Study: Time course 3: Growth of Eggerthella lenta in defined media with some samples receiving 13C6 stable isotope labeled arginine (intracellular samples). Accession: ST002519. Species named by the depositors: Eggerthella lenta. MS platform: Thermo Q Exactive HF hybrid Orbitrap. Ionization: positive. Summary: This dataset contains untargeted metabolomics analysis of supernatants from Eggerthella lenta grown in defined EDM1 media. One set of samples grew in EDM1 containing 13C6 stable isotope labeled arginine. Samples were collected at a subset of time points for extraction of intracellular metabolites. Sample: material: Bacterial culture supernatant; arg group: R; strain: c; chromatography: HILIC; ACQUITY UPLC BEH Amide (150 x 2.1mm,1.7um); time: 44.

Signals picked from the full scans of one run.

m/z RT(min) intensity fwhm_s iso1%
158.024 6.07 1.2e5 10 -
265.177 6.07 9.3e4 29 -
231.130 6.07 6.3e4 12 -
239.149 6.07 4.5e4 5 -
198.196 6.08 7.4e4 6 -
88.076 6.09 2.3e5 22 -
90.091 6.09 1.4e5 6 -
121.966 6.10 1.1e5 29 -
106.050 6.11 4.0e4 13 -
72.081 6.12 5.8e5 7 -
214.033 6.12 3.2e5 20 -
198.177 6.13 2.8e5 11 -
242.176 6.13 7.0e4 3 -
231.103 6.13 6.7e4 4 -
196.119 6.13 6.6e4 56 -
196.151 6.13 4.5e4 6 -
102.128 6.14 2.9e5 18 -
362.759 6.14 1.9e5 4 43
214.060 6.14 1.6e5 3 -
336.568 6.14 7.1e4 4 50
214.054 6.14 6.6e4 3 -
504.349 6.14 4.9e4 3 -
183.150 6.14 4.5e4 33 -
60.064 6.15 3.3e5 11 -
256.851 6.15 2.0e5 4 51
384.773 6.16 6.4e5 5 44
140.996 6.16 1.2e5 24 -
215.035 6.16 4.2e4 26 -
120.102 6.17 4.9e5 4 -
351.244 6.17 3.2e5 4 68
526.362 6.17 1.7e5 4 86
98.071 6.17 1.5e5 4 -
140.090 6.17 6.0e4 4 -
117.079 6.17 4.8e4 3 -
221.170 6.18 6.6e5 4 25
253.166 6.18 7.0e4 3 -
213.968 6.18 4.3e4 12 -
196.180 6.19 1.9e5 13 -
214.972 6.19 1.4e5 5 -
213.212 6.19 1.4e5 6 -
77.037 6.19 9.2e4 12 -
263.684 6.19 8.2e4 4 -
214.129 6.19 6.6e4 10 -
385.775 6.19 5.5e4 6 -
61.053 6.20 3.0e5 3 -
215.105 6.20 1.2e5 18 -
196.156 6.20 8.9e4 16 -
231.130 6.20 6.8e4 15 -
118.067 6.20 5.4e4 15 -
158.035 6.20 5.0e4 6 -
320.884 6.20 4.5e4 13 -
214.112 6.21 2.3e5 4 -
214.119 6.21 1.2e5 9 -
445.636 6.21 1.1e5 7 82
334.479 6.21 7.0e4 5 -
198.194 6.21 6.1e4 6 -
78.042 6.21 5.0e4 14 -
168.920 6.21 3.9e4 42 -
214.144 6.23 1.8e5 18 -
485.359 6.23 1.1e5 3 -
199.157 6.23 9.6e4 3 -
213.207 6.23 7.6e4 25 -
214.036 6.24 1.9e5 8 -
239.139 6.24 1.1e5 4 -
334.730 6.24 4.1e4 7 -
314.850 6.24 9.3e4 64 -
198.196 6.24 8.1e4 11 -
277.860 6.24 5.9e4 95 -
170.093 6.24 5.2e4 4 -
132.066 6.24 4.6e4 9 -
198.177 6.25 2.3e5 9 -
207.113 6.25 1.1e5 4 -
225.123 6.25 9.4e4 6 -
209.946 6.25 5.8e4 50 -
446.305 6.25 4.6e4 6 -
214.146 6.26 3.2e5 14 -
196.219 6.26 6.5e4 20 -
233.122 6.26 5.6e4 16 -
159.027 6.26 5.6e4 17 -
194.139 6.26 4.8e4 51 -
209.092 6.26 4.3e4 18 -
115.087 6.28 4.3e5 15 -
214.116 6.28 1.6e5 26 -
214.067 6.28 1.6e5 14 -
193.930 6.28 5.1e4 83 -
60.064 6.30 2.7e5 8 -
200.074 6.30 7.9e4 10 -
77.039 6.31 6.5e5 4 -
76.076 6.31 4.0e5 4 10
261.127 6.31 2.6e5 6 14
208.154 6.31 5.9e4 3 -
297.181 6.31 4.0e4 3 -
196.184 6.32 7.2e4 8 -
88.022 6.32 3.9e4 40 -
142.098 6.33 4.2e4 27 -
60.045 6.34 3.0e5 2 -
182.165 6.34 4.3e4 31 -
179.064 6.34 4.1e4 18 -
214.031 6.35 3.0e5 17 13
70.065 6.35 2.6e5 10 -
